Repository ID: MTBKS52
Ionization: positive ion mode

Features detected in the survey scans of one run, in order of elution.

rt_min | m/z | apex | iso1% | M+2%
2.93 | 335.112 | 6.1e1 | - | -
2.93 | 319.137 | 8.6e1 | - | -
2.93 | 342.212 | 6.6e1 | - | -
2.93 | 135.104 | 5.8e1 | - | -
2.94 | 243.134 | 6.4e1 | - | -
2.95 | 168.065 | 2.9e1 | - | -
2.95 | 389.219 | 1.6e1 | - | -
2.96 | 116.070 | 1.8e1 | - | -
2.97 | 332.220 | 3.3e1 | - | -
2.99 | 130.965 | 4.1e1 | - | -
2.99 | 145.927 | 1.5e1 | - | -
3.01 | 186.957 | 2.1e1 | - | -
3.05 | 111.020 | 2.8e1 | - | -
3.06 | 302.202 | 3.6e1 | - | -
3.10 | 272.112 | 1.9e1 | - | -
3.10 | 259.045 | 1.7e1 | - | -
3.11 | 302.215 | 2.2e1 | - | -
3.11 | 309.145 | 2.1e1 | - | -
3.11 | 116.071 | 1.8e1 | - | -
3.12 | 128.953 | 4.9e1 | - | -
3.14 | 332.180 | 3.4e1 | - | -
3.15 | 158.962 | 7.8e1 | - | -
3.15 | 701.149 | 2.0e1 | - | -
3.15 | 294.145 | 2.0e1 | - | -
3.15 | 459.204 | 1.6e1 | - | -
3.17 | 186.960 | 2.4e1 | - | -
3.17 | 288.188 | 2.1e1 | - | -
3.18 | 128.949 | 4.3e1 | - | -
3.19 | 111.021 | 2.0e1 | - | -
3.20 | 700.156 | 3.4e1 | - | -
3.20 | 146.060 | 7.5e1 | - | -
3.20 | 209.093 | 2.2e1 | - | -
3.21 | 159.091 | 3.3e1 | - | -
3.23 | 483.050 | 5.7e1 | - | -
3.23 | 353.090 | 5.6e1 | - | -
3.23 | 443.021 | 3.5e1 | - | -
3.23 | 411.092 | 2.9e1 | - | -
3.23 | 304.188 | 2.5e1 | - | -
3.24 | 295.165 | 6.4e1 | - | -
3.24 | 249.077 | 5.1e1 | - | -
3.24 | 406.133 | 4.1e1 | - | -
3.25 | 267.133 | 7.0e1 | - | -
3.26 | 166.086 | 2.8e1 | - | -
3.26 | 157.999 | 2.5e1 | - | -
3.26 | 115.075 | 3.1e1 | - | -
3.26 | 599.154 | 2.4e1 | - | -
3.27 | 743.188 | 3.9e1 | - | -
3.30 | 727.193 | 3.7e1 | - | -
3.31 | 128.953 | 4.3e1 | - | -
3.31 | 186.953 | 2.4e1 | - | -
3.31 | 113.965 | 6.0e1 | - | -
3.31 | 773.196 | 2.0e1 | - | -
3.31 | 375.232 | 1.8e1 | - | -
3.31 | 227.174 | 1.8e1 | - | -
3.32 | 338.089 | 6.7e1 | - | -
3.33 | 419.116 | 4.3e1 | - | -
3.34 | 130.007 | 1.7e1 | - | -
3.34 | 728.218 | 1.5e1 | - | -
3.35 | 209.152 | 3.8e1 | - | -
3.36 | 265.156 | 6.2e1 | - | -
3.36 | 191.143 | 1.5e1 | - | -
3.39 | 916.218 | 4.4e1 | - | -
3.41 | 599.159 | 5.2e1 | - | -
3.42 | 568.107 | 3.7e1 | - | -
3.42 | 341.134 | 3.4e1 | - | -
3.42 | 186.959 | 2.4e1 | - | -
3.44 | 130.967 | 4.6e1 | - | -
3.44 | 128.951 | 4.2e1 | - | -
3.44 | 339.106 | 2.4e1 | - | -
3.45 | 147.042 | 2.9e1 | - | -
3.45 | 503.203 | 2.7e1 | - | -
3.46 | 303.146 | 3.6e1 | - | -
3.46 | 186.954 | 2.2e1 | - | -
3.47 | 693.064 | 2.9e1 | - | -
3.49 | 262.114 | 3.3e1 | - | -
3.50 | 279.145 | 3.8e1 | - | -
3.51 | 374.226 | 5.5e1 | - | -
3.51 | 158.006 | 2.7e1 | - | -
3.52 | 141.961 | 3.4e1 | - | -
3.53 | 113.963 | 4.7e1 | - | -
3.55 | 363.106 | 6.7e1 | - | -
3.55 | 417.241 | 2.4e1 | - | -
3.55 | 177.056 | 1.6e1 | - | -
3.56 | 334.037 | 6.5e1 | - | -
3.56 | 342.175 | 4.2e1 | - | -
3.56 | 379.075 | 4.1e1 | - | -
3.56 | 468.050 | 2.0e1 | - | -
3.57 | 279.135 | 8.9e1 | - | -
3.57 | 743.193 | 7.0e1 | - | -
3.58 | 262.112 | 3.5e1 | - | -
3.59 | 293.113 | 5.9e1 | - | -
3.59 | 245.186 | 3.5e1 | - | -
3.61 | 635.061 | 5.1e1 | - | -
3.62 | 583.894 | 4.2e1 | - | -
3.63 | 634.052 | 4.7e1 | - | -
3.63 | 597.146 | 4.3e1 | - | -
3.64 | 693.070 | 4.8e1 | - | -
3.64 | 186.961 | 1.8e1 | - | -
3.66 | 727.197 | 5.9e1 | - | -
3.66 | 111.020 | 3.4e1 | - | -
3.66 | 757.176 | 1.6e1 | - | -
3.67 | 295.166 | 7.7e1 | - | -
3.67 | 565.152 | 2.9e1 | - | -
3.69 | 450.120 | 3.4e1 | - | -
3.71 | 147.044 | 5.4e1 | - | -
3.71 | 263.140 | 3.7e1 | - | -
3.72 | 128.950 | 3.5e1 | - | -
3.72 | 111.981 | 1.7e1 | - | -
3.73 | 113.965 | 4.8e1 | - | -
3.73 | 438.212 | 1.8e1 | - | -
3.74 | 744.208 | 2.9e1 | - | -
3.75 | 158.002 | 2.8e1 | - | -
3.75 | 115.963 | 1.5e1 | - | -
3.76 | 667.842 | 3.3e1 | - | -
3.76 | 186.953 | 2.3e1 | - | -
3.78 | 141.958 | 3.5e1 | - | -
3.79 | 743.203 | 7.0e1 | - | -
3.79 | 266.158 | 3.1e1 | - | -
3.79 | 209.113 | 2.2e1 | - | -
3.79 | 745.188 | 1.6e1 | - | -
3.81 | 318.202 | 2.9e1 | - | -
3.81 | 451.110 | 1.7e1 | - | -
3.81 | 1214.194 | 6.9e1 | 112 | 55
3.81 | 597.143 | 6.7e1 | - | -
3.81 | 607.594 | 5.7e1 | - | -
3.81 | 681.073 | 4.9e1 | - | -
3.81 | 130.008 | 1.6e1 | - | -
3.82 | 608.602 | 4.9e1 | 69 | -
3.82 | 614.124 | 4.7e1 | - | -
3.82 | 1795.315 | 2.9e1 | - | -
3.83 | 1183.278 | 2.7e1 | - | -
3.83 | 177.050 | 2.4e1 | - | -
3.83 | 634.546 | 2.2e1 | - | -
3.83 | 111.018 | 2.1e1 | - | -
3.85 | 186.960 | 2.0e1 | - | -
3.86 | 431.266 | 4.2e1 | - | -
3.86 | 608.102 | 8.5e1 | - | -
3.86 | 635.057 | 6.2e1 | - | -
3.86 | 582.660 | 3.7e1 | - | -
3.86 | 338.544 | 3.6e1 | - | -
3.86 | 1797.324 | 1.7e1 | - | -
3.87 | 288.190 | 2.5e1 | - | -
3.89 | 1710.436 | 7.2e1 | - | -
3.89 | 1198.188 | 4.7e1 | - | -
3.89 | 341.137 | 4.4e1 | - | -
3.89 | 328.225 | 1.5e1 | - | -
3.89 | 186.950 | 1.4e1 | - | -
3.90 | 1693.435 | 6.8e1 | - | -
3.90 | 1183.213 | 5.6e1 | - | -
3.92 | 458.222 | 6.0e1 | - | -
3.92 | 723.086 | 5.6e1 | - | -
3.92 | 177.054 | 1.8e1 | - | -
3.92 | 1175.306 | 3.7e1 | - | -
3.92 | 638.128 | 1.4e1 | - | -
3.92 | 1787.512 | 1.4e1 | - | -
3.93 | 1276.218 | 5.9e1 | - | -
3.94 | 627.148 | 6.2e1 | - | -
3.94 | 612.728 | 5.9e1 | - | -
3.95 | 333.038 | 2.9e1 | - | -
3.95 | 710.082 | 1.5e1 | - | -
3.97 | 640.263 | 6.0e1 | - | -
3.98 | 727.201 | 6.0e1 | - | -
4.00 | 422.154 | 8.4e1 | - | -
4.00 | 158.961 | 8.0e1 | - | -
4.02 | 207.138 | 3.5e1 | - | -
4.02 | 443.132 | 2.8e1 | - | -
4.02 | 632.297 | 2.6e1 | - | -
4.03 | 263.136 | 3.1e1 | - | -
4.03 | 173.134 | 2.4e1 | - | -
4.03 | 186.958 | 2.0e1 | - | -
4.03 | 191.138 | 4.7e1 | - | -
4.03 | 128.953 | 4.1e1 | - | -
4.04 | 127.075 | 5.0e1 | - | -
4.04 | 416.228 | 4.3e1 | - | -
4.04 | 661.791 | 1.7e1 | - | -
4.04 | 401.160 | 1.5e1 | - | -
4.05 | 272.114 | 6.3e1 | - | -
4.05 | 141.962 | 3.1e1 | - | -
4.05 | 661.299 | 2.4e1 | - | -
4.06 | 569.188 | 1.7e1 | - | -
4.08 | 957.128 | 5.7e1 | - | -
4.08 | 433.115 | 5.0e1 | - | -
4.08 | 158.002 | 2.4e1 | - | -
4.10 | 434.013 | 8.1e1 | - | -
4.10 | 612.158 | 5.6e1 | 57 | -
4.10 | 702.090 | 2.9e1 | - | -
4.11 | 293.067 | 5.1e1 | - | -
4.11 | 436.007 | 4.1e1 | - | -
4.11 | 640.281 | 1.7e1 | - | -
4.12 | 130.964 | 2.6e1 | - | -
4.14 | 159.100 | 4.7e1 | - | -
4.14 | 186.958 | 2.0e1 | - | -
4.15 | 141.960 | 2.9e1 | - | -
4.16 | 773.178 | 5.6e1 | - | -
4.16 | 610.255 | 5.1e1 | - | -
4.16 | 1168.233 | 1.6e1 | - | -
4.17 | 619.065 | 6.5e1 | - | -
4.17 | 593.121 | 4.4e1 | - | -
4.17 | 592.604 | 4.1e1 | - | -
4.17 | 330.550 | 3.5e1 | - | -
4.17 | 603.097 | 3.3e1 | - | -
4.17 | 900.629 | 1.6e1 | - | -
4.17 | 929.460 | 1.6e1 | - | -
4.18 | 587.134 | 6.5e1 | - | -
4.18 | 1747.364 | 5.5e1 | - | -
4.18 | 591.607 | 4.5e1 | - | -
4.18 | 445.109 | 4.1e1 | - | -
4.18 | 1748.330 | 3.7e1 | 60 | -
4.18 | 659.092 | 2.3e1 | - | -
4.18 | 958.126 | 1.7e1 | - | -
4.19 | 664.064 | 5.5e1 | 65 | -
4.19 | 603.107 | 3.8e1 | - | -
4.19 | 956.110 | 2.8e1 | - | -
4.20 | 618.551 | 1.8e1 | - | -
4.20 | 700.378 | 1.7e1 | - | -
4.22 | 634.219 | 3.7e1 | - | -
4.22 | 612.165 | 3.0e1 | - | -
4.23 | 611.151 | 8.7e1 | - | -
4.25 | 592.247 | 2.3e1 | - | -
4.26 | 235.552 | 6.8e1 | - | -
4.26 | 332.107 | 3.3e1 | - | -
4.28 | 341.139 | 3.4e1 | - | -
4.30 | 1836.375 | 5.0e1 | 145 | 78
4.30 | 595.403 | 3.4e1 | - | -
4.30 | 1783.463 | 7.0e1 | - | -
4.30 | 636.238 | 5.1e1 | - | -
4.30 | 1213.267 | 4.4e1 | - | -
4.30 | 633.112 | 3.5e1 | - | -
4.30 | 1839.406 | 2.4e1 | - | -
4.31 | 1060.495 | 5.5e1 | - | -
4.31 | 325.041 | 1.9e1 | - | -
4.31 | 374.222 | 1.5e1 | - | -
4.32 | 536.225 | 4.9e1 | - | -
4.33 | 694.070 | 1.7e1 | - | -
4.34 | 279.174 | 6.2e1 | - | -
4.34 | 666.193 | 4.3e1 | - | -
4.34 | 338.089 | 3.5e1 | - | -
4.35 | 611.159 | 6.0e1 | 35 | -
4.35 | 186.955 | 2.1e1 | - | -
4.35 | 128.955 | 3.3e1 | - | -
4.37 | 113.963 | 5.6e1 | - | -
4.37 | 741.184 | 5.4e1 | - | -
4.37 | 128.951 | 3.8e1 | - | -
4.37 | 158.002 | 2.6e1 | - | -
4.38 | 608.960 | 2.3e1 | - | -
4.40 | 811.107 | 8.7e1 | - | -
4.40 | 105.034 | 5.6e1 | - | -
4.40 | 395.090 | 3.0e1 | - | -
4.40 | 406.053 | 2.3e1 | - | -
4.41 | 536.232 | 4.4e1 | - | -
4.41 | 772.202 | 2.9e1 | - | -
4.41 | 799.160 | 2.6e1 | - | -
4.41 | 433.110 | 2.3e1 | - | -
4.41 | 773.184 | 1.9e1 | - | -
4.41 | 495.224 | 1.4e1 | - | -
4.42 | 841.113 | 5.9e1 | - | -
4.43 | 1573.404 | 7.8e1 | 86 | -
4.43 | 785.189 | 5.3e1 | - | -
4.44 | 801.169 | 6.5e1 | - | -
4.44 | 786.185 | 5.0e1 | - | -
4.44 | 802.199 | 4.3e1 | 64 | -
4.44 | 809.177 | 2.6e1 | - | -
4.45 | 647.155 | 6.6e1 | - | -
4.45 | 664.091 | 3.0e1 | - | -
4.46 | 804.093 | 2.2e1 | - | -
4.47 | 249.109 | 3.8e1 | - | -
4.47 | 468.229 | 3.1e1 | - | -
4.48 | 577.149 | 4.9e1 | - | -
4.48 | 346.233 | 3.2e1 | - | -
4.49 | 736.740 | 7.1e1 | - | -
4.49 | 611.152 | 6.2e1 | - | -
4.49 | 737.408 | 5.5e1 | - | -
4.49 | 130.970 | 4.9e1 | - | -
4.49 | 155.029 | 2.4e1 | - | -
4.50 | 127.040 | 1.6e1 | - | -
4.51 | 128.950 | 3.4e1 | - | -
4.52 | 771.206 | 7.8e1 | - | -
4.52 | 514.899 | 4.7e1 | - | -
4.52 | 536.221 | 3.9e1 | - | -
4.52 | 509.238 | 1.6e1 | - | -
4.54 | 715.130 | 6.6e1 | - | -
4.54 | 186.955 | 2.5e1 | - | -
4.54 | 173.130 | 1.6e1 | - | -
4.55 | 682.128 | 5.1e1 | - | -
4.56 | 711.185 | 1.9e1 | - | -
4.57 | 435.116 | 5.2e1 | - | -
4.57 | 141.957 | 3.5e1 | - | -
4.58 | 147.045 | 1.9e1 | - | -
4.59 | 609.179 | 6.9e1 | - | -
4.60 | 788.205 | 6.7e1 | - | -
4.60 | 316.223 | 3.7e1 | - | -
4.60 | 158.005 | 2.6e1 | - | -
4.61 | 163.134 | 4.5e1 | - | -
4.61 | 143.112 | 2.3e1 | - | -
4.62 | 107.072 | 1.9e1 | - | -
4.63 | 370.241 | 6.6e1 | - | -
4.63 | 186.961 | 2.7e1 | - | -
4.64 | 767.166 | 4.2e1 | - | -
4.64 | 110.018 | 2.0e1 | - | -
4.65 | 596.169 | 5.5e1 | - | -
4.65 | 193.088 | 2.2e1 | - | -
4.66 | 505.195 | 8.3e1 | - | -
4.66 | 468.230 | 5.8e1 | - | -
4.66 | 559.168 | 4.3e1 | - | -
4.66 | 359.137 | 3.2e1 | - | -
4.66 | 591.122 | 1.7e1 | - | -
4.66 | 143.105 | 1.7e1 | - | -
4.67 | 137.062 | 5.7e1 | - | -
4.70 | 313.140 | 5.4e1 | - | -
4.70 | 578.155 | 2.7e1 | - | -
4.70 | 522.200 | 2.5e1 | - | -
4.70 | 102.013 | 1.8e1 | - | -
4.71 | 596.158 | 4.8e1 | - | -
4.71 | 576.121 | 1.7e1 | - | -
4.72 | 584.233 | 2.5e1 | - | -
4.73 | 113.965 | 5.9e1 | - | -
4.73 | 557.165 | 5.0e1 | - | -
4.73 | 141.959 | 3.4e1 | - | -
4.73 | 186.956 | 2.9e1 | - | -
4.73 | 445.111 | 2.1e1 | - | -
4.74 | 831.225 | 7.7e1 | - | -
4.74 | 735.889 | 2.3e1 | - | -
4.74 | 544.055 | 1.7e1 | - | -
4.74 | 374.143 | 1.6e1 | - | -
4.78 | 111.982 | 1.6e1 | - | -
4.79 | 145.930 | 1.5e1 | - | -
4.79 | 141.961 | 3.7e1 | - | -
4.79 | 787.199 | 3.5e1 | - | -
4.80 | 158.002 | 2.5e1 | - | -
4.82 | 128.953 | 5.2e1 | - | -
4.83 | 113.967 | 5.6e1 | - | -
4.83 | 130.009 | 1.9e1 | - | -
4.83 | 933.268 | 1.5e1 | - | -
4.84 | 207.067 | 4.5e1 | - | -
4.84 | 758.020 | 3.5e1 | - | -
4.85 | 827.664 | 3.8e1 | - | -
4.85 | 147.044 | 4.8e1 | - | -
4.85 | 678.084 | 4.1e1 | - | -
4.85 | 209.154 | 2.9e1 | - | -
4.85 | 843.188 | 1.9e1 | - | -
4.87 | 177.053 | 8.2e1 | - | -
4.87 | 1571.406 | 7.2e1 | 79 | -
4.87 | 812.670 | 3.0e1 | 123 | -
4.87 | 797.114 | 2.0e1 | - | -
4.88 | 177.057 | 7.5e1 | - | -
4.88 | 771.845 | 5.0e1 | - | -
4.88 | 1511.397 | 4.3e1 | - | -
4.89 | 1595.338 | 8.1e1 | 51 | -
4.89 | 793.183 | 5.3e1 | - | -
4.89 | 797.653 | 4.7e1 | 107 | -
4.89 | 771.626 | 4.3e1 | - | -
4.89 | 1264.344 | 4.1e1 | - | -
4.89 | 783.163 | 3.2e1 | - | -
4.89 | 1563.360 | 1.5e1 | - | -
4.90 | 649.081 | 3.8e1 | - | -
4.91 | 770.186 | 6.3e1 | - | -
4.91 | 413.055 | 2.9e1 | - | -
4.91 | 946.289 | 2.3e1 | - | -
4.92 | 625.176 | 3.8e1 | - | -
4.92 | 102.015 | 1.5e1 | - | -
4.95 | 463.118 | 7.3e1 | - | -
4.96 | 207.066 | 7.2e1 | - | -
4.96 | 321.057 | 3.3e1 | - | -
4.96 | 225.075 | 3.1e1 | - | -
4.96 | 677.200 | 5.9e1 | - | -
4.96 | 582.159 | 1.8e1 | - | -
4.97 | 624.266 | 3.0e1 | - | -
4.98 | 182.190 | 5.6e1 | - | -
4.98 | 356.126 | 1.9e1 | - | -
4.99 | 495.138 | 4.7e1 | - | -
5.00 | 102.014 | 1.4e1 | - | -
5.01 | 347.071 | 8.9e1 | - | -
5.01 | 700.185 | 4.6e1 | - | -
5.01 | 803.205 | 3.5e1 | - | -
5.03 | 189.093 | 3.7e1 | - | -
5.03 | 546.120 | 3.0e1 | - | -
5.03 | 112.013 | 1.7e1 | - | -
5.04 | 209.155 | 5.6e1 | - | -
5.04 | 638.182 | 3.7e1 | - | -
5.04 | 661.176 | 2.4e1 | - | -
5.04 | 734.129 | 2.2e1 | - | -
5.04 | 739.101 | 1.5e1 | - | -
5.04 | 511.243 | 1.5e1 | - | -
5.05 | 701.168 | 5.3e1 | - | -
5.05 | 693.108 | 1.6e1 | - | -
5.06 | 493.126 | 4.3e1 | - | -
5.07 | 331.079 | 4.5e1 | - | -
5.07 | 186.958 | 3.6e1 | - | -
5.07 | 158.000 | 2.7e1 | - | -
5.07 | 311.127 | 2.2e1 | - | -
5.07 | 341.132 | 2.1e1 | - | -
5.09 | 594.259 | 4.0e1 | - | -
5.11 | 463.157 | 5.6e1 | - | -
5.11 | 127.038 | 4.2e1 | - | -
5.11 | 456.241 | 3.5e1 | - | -
5.11 | 111.986 | 1.9e1 | - | -
5.12 | 442.224 | 8.6e1 | - | -
5.12 | 163.064 | 4.5e1 | - | -
5.12 | 145.051 | 3.9e1 | - | -
5.12 | 130.967 | 5.7e1 | - | -
